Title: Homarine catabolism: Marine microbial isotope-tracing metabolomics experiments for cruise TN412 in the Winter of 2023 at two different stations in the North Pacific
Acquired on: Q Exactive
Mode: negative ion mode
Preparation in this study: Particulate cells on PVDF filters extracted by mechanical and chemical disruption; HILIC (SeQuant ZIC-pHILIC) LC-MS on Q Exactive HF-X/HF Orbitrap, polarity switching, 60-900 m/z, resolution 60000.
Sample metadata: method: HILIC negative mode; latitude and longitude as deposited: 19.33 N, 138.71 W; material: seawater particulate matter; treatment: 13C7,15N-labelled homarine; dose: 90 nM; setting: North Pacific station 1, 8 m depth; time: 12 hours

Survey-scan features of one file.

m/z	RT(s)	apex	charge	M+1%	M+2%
151.039	416	3.2e4	-	-	-
167.053	416	2.9e4	-	-	-
148.025	417	2.2e4	-	-	-
164.071	418	8.3e4	-	-	-
82.029	418	3.1e4	-	-	-
135.970	419	6.3e4	-	-	-
172.121	419	3.7e4	-	-	-
117.928	419	2.3e4	-	-	-
87.008	420	2.7e4	-	-	-
326.852	421	4.2e4	-	-	-
72.969	421	3.1e4	-	-	-
167.034	422	5.2e4	-	-	-
194.906	423	2.2e4	-	-	-
219.087	424	4.5e4	-	-	-
221.155	424	4.3e4	-	-	-
148.112	426	2.8e4	-	-	-
61.004	427	6.9e4	-	-	-
126.904	428	2.9e4	-	-	-
83.024	429	1.5e5	-	-	-
61.027	429	6.5e4	-	-	-
114.935	430	5.8e4	-	-	-
129.055	430	3.8e4	-	-	-
214.081	431	1.3e5	-	-	-
96.959	431	7.1e4	-	-	-
123.901	431	2.8e4	-	-	-
211.279	432	2.4e4	-	-	-
86.024	432	4.2e4	-	-	-
266.011	432	2.6e4	-	-	-
80.916	433	4.4e4	-	-	-
144.975	433	4.3e4	-	-	-
135.030	433	4.1e4	-	-	-
184.007	433	3.9e4	-	-	-
128.034	433	3.2e4	-	-	-
61.036	434	7.9e4	-	-	-
327.985	434	4.9e4	-	-	-
61.027	435	7.5e4	-	-	-
79.956	435	6.9e4	-	-	-
61.004	435	6.3e4	-	-	-
239.113	435	3.4e4	-	-	-
151.039	435	3.0e4	-	-	-
250.037	437	3.4e4	-	-	-
194.906	437	3.2e4	-	-	-
61.008	438	5.6e4	-	-	-
114.935	439	5.0e4	-	-	-
222.970	439	2.2e4	-	-	-
87.008	440	3.8e4	-	-	-
62.012	441	4.3e4	-	-	-
78.918	442	3.4e4	-	-	-
115.039	443	5.2e4	-	-	-
312.012	443	2.8e4	-	-	-
61.027	443	7.2e4	-	-	-
91.028	443	3.8e4	-	-	-
144.975	443	3.0e4	-	-	-
248.901	444	2.3e4	-	-	-
163.061	445	8.4e4	-	-	-
61.016	445	5.7e4	-	-	-
560.876	445	3.8e4	-	-	-
171.138	445	3.5e4	-	-	-
336.328	448	4.0e4	-	-	-
473.283	448	3.5e4	-	-	-
215.009	448	3.1e4	-	-	-
61.005	449	5.6e4	-	-	-
61.009	450	3.8e4	-	-	-
283.630	450	3.7e4	-	-	-
239.107	450	3.4e4	-	-	-
61.017	451	5.2e4	-	-	-
61.028	452	3.8e4	-	-	-
111.019	453	4.1e4	-	-	-
326.852	454	3.9e4	-	-	-
123.901	454	3.4e4	-	-	-
417.229	455	4.7e4	-	-	-
140.985	457	1.3e5	-	-	-
170.101	457	2.8e4	-	-	-
106.040	458	2.0e5	-	-	-
250.037	458	4.9e4	-	-	-
208.110	459	6.8e4	-	-	-
212.133	459	4.0e4	-	-	-
61.017	460	5.2e4	-	-	-
248.901	460	3.1e4	-	-	-
212.875	461	2.6e4	-	-	-
114.935	463	5.7e4	-	-	-
211.279	463	2.5e4	-	-	-
287.993	464	4.9e4	-	-	-
144.975	464	3.9e4	-	-	-
157.012	464	3.2e4	-	-	-
273.077	464	3.0e4	-	-	-
80.916	465	3.9e4	-	-	-
214.080	466	1.3e5	-	-	-
148.112	466	3.9e4	-	-	-
180.052	466	3.1e4	-	-	-
101.980	466	2.7e4	-	-	-
130.086	467	1.2e5	-	-	-
377.143	467	3.1e4	-	-	-
168.049	468	1.2e5	-	-	-
72.992	468	3.5e4	-	-	-
123.901	468	3.0e4	-	-	-
61.001	469	2.2e5	-	-	-
310.878	469	4.0e4	-	-	-
178.933	469	3.6e4	-	-	-
93.017	469	3.1e4	-	-	-
266.011	470	2.7e4	-	-	-
154.087	471	4.7e4	-	-	-
166.957	471	4.4e4	-	-	-
393.957	471	3.9e4	-	-	-
62.012	471	3.0e4	-	-	-
171.138	472	3.9e4	-	-	-
86.024	474	4.1e4	-	-	-
473.283	474	3.5e4	-	-	-
156.942	474	3.3e4	-	-	-
312.012	475	4.0e4	-	-	-
112.985	475	2.6e4	-	-	-
228.070	476	2.7e4	-	-	-
214.081	477	9.9e4	-	-	-
117.018	478	2.2e4	-	-	-
93.017	479	2.4e4	-	-	-
114.935	479	4.5e4	-	-	-
148.025	479	3.2e4	-	-	-
227.026	480	3.1e4	-	-	-
211.279	480	2.5e4	-	-	-
222.970	480	2.1e4	-	-	-
61.017	481	9.3e4	-	-	-
188.092	483	3.5e4	-	-	-
178.933	483	2.8e4	-	-	-
86.024	484	4.3e4	-	-	-
129.055	484	3.7e4	-	-	-
87.008	484	3.1e4	-	-	-
178.072	485	1.1e5	-	-	-
61.005	485	7.9e4	-	-	-
163.061	485	5.6e4	-	-	-
146.024	485	4.4e4	-	-	-
83.024	487	1.3e5	-	-	-
116.071	487	1.1e5	-	-	-
109.040	487	9.6e4	-	-	-
78.918	487	3.6e4	-	-	-
77.968	487	3.3e4	-	-	-
239.113	487	3.1e4	-	-	-
117.018	488	2.8e4	-	-	-
91.029	489	6.4e4	-	-	-
112.985	489	5.3e4	-	-	-
144.975	489	4.4e4	-	-	-
80.916	489	4.1e4	-	-	-
560.876	489	2.9e4	-	-	-
336.328	489	2.8e4	-	-	-
215.100	489	2.2e4	-	-	-
130.086	489	9.0e4	-	-	-
61.027	489	5.7e4	-	-	-
119.034	489	4.0e4	-	-	-
473.283	489	3.2e4	-	-	-
61.010	490	3.4e4	-	-	-
248.902	490	2.6e4	-	-	-
135.944	492	1.2e5	-	-	-
211.279	492	3.0e4	-	-	-
107.035	493	8.1e4	-	-	-
114.935	493	4.7e4	-	-	-
101.980	493	3.5e4	-	-	-
355.098	495	3.1e4	-	-	-
71.013	496	4.6e4	-	-	-
208.110	497	1.1e5	-	-	-
86.024	497	3.7e4	-	-	-
89.023	499	1.8e5	-	-	-
417.229	500	6.5e4	-	-	-
133.050	500	4.5e4	-	-	-
194.906	500	4.3e4	-	-	-
61.010	500	3.4e4	-	-	-
116.928	500	2.0e5	-	-	-
162.041	500	1.5e5	-	-	-
214.080	500	1.2e5	-	-	-
61.036	500	7.9e4	-	-	-
199.170	501	3.0e4	-	-	-
393.957	501	2.7e4	-	-	-
248.902	501	2.2e4	-	-	-
111.019	505	4.4e4	-	-	-
112.985	505	3.5e4	-	-	-
238.128	505	3.3e4	-	-	-
255.982	505	2.7e4	-	-	-
116.934	505	2.3e4	-	-	-
61.027	506	7.4e4	-	-	-
213.074	507	1.3e5	-	-	-
165.991	507	6.3e4	-	-	-
271.956	507	4.8e4	-	-	-
339.123	507	4.3e4	-	-	-
293.177	507	3.8e4	-	-	-
61.010	507	3.1e4	-	-	-
302.001	508	4.1e4	-	-	-
154.087	508	3.2e4	-	-	-
150.016	509	2.0e5	-	-	-
115.075	509	1.7e5	-	-	-
213.013	509	7.9e4	-	-	-
129.031	509	4.4e4	-	-	-
151.039	509	3.5e4	-	-	-
161.045	510	4.7e4	-	-	-
205.983	510	4.5e4	-	-	-
93.017	510	2.9e4	-	-	-
144.975	510	2.8e4	-	-	-
61.017	511	7.9e4	-	-	-
190.009	511	6.2e4	-	-	-
126.986	511	4.1e4	-	-	-
317.079	511	4.0e4	-	-	-
164.035	511	3.9e4	-	-	-
279.061	512	4.1e4	-	-	-
